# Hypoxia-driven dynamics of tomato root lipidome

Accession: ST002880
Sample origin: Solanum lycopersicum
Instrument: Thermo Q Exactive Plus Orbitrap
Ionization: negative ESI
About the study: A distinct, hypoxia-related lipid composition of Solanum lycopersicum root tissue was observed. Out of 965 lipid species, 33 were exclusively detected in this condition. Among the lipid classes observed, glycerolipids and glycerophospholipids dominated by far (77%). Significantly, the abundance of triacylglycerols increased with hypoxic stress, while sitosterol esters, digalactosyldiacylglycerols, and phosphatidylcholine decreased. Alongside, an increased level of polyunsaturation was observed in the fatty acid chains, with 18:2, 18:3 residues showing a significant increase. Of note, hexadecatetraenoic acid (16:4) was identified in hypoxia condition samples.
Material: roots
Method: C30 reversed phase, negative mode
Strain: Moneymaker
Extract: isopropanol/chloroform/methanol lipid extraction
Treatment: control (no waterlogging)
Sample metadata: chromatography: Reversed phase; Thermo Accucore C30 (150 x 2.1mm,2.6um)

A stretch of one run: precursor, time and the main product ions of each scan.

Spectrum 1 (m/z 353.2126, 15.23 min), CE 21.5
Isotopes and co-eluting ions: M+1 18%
[353.2123] 100
[218.9557] 4
[75.0615] 2
[74.1066] 2

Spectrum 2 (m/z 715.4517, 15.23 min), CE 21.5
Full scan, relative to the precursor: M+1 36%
[163.0326] 100
[279.2333] 16
[280.2362] 15
[255.2336] 5
[477.2214] 4
[256.2360] 4
[200.0858] 2
[237.0491] 2
[128.1223] 1

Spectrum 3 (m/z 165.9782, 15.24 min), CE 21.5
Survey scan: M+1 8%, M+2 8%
[165.9781] 100
[134.0059] 1
[57.9746] 1

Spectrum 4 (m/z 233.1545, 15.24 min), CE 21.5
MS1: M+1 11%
[233.1542] 100
[70.9777] 3
[70.9735] 2
[163.0332] 1

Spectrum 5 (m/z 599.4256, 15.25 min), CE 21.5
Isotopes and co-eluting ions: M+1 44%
[599.4249] 100
[163.0325] 29
[571.4257] 9
[147.0544] 3
[115.9190] 2
[513.6039] 2
[158.9747] 2
[112.9838] 2
[401.1831] 2
[202.0660] 2
[489.3555] 2

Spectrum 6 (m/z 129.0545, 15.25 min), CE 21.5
[99.9242] 100
[85.0280] 78
[109.9111] 23
[100.1277] 20
[101.0232] 19

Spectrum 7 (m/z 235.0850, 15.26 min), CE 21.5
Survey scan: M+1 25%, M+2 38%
[145.0159] 100
[90.9321] 53
[146.9588] 46
[102.9321] 40
[128.9845] 36
[103.9190] 30
[202.9389] 23
[72.1018] 22
[223.2851] 19
[208.8670] 18
[106.9275] 18
[99.8737] 18

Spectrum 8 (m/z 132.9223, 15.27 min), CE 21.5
[115.9194] 100
[132.9223] 18
[100.9322] 10
[116.9193] 4

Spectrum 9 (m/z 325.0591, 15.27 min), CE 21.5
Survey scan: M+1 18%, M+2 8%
[325.0588] 100
[162.0247] 31
[163.0325] 16
[161.0168] 1
[71.0445] 1

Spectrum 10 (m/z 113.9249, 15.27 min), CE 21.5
[113.9249] 100
[68.9943] 47
[69.9976] 46
[97.9299] 13
[59.0486] 2

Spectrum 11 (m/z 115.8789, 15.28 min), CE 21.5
[99.9244] 100
[71.0252] 6
[115.8781] 6
[71.0294] 5

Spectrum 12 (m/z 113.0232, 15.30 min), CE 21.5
[68.9943] 100
[59.0487] 1
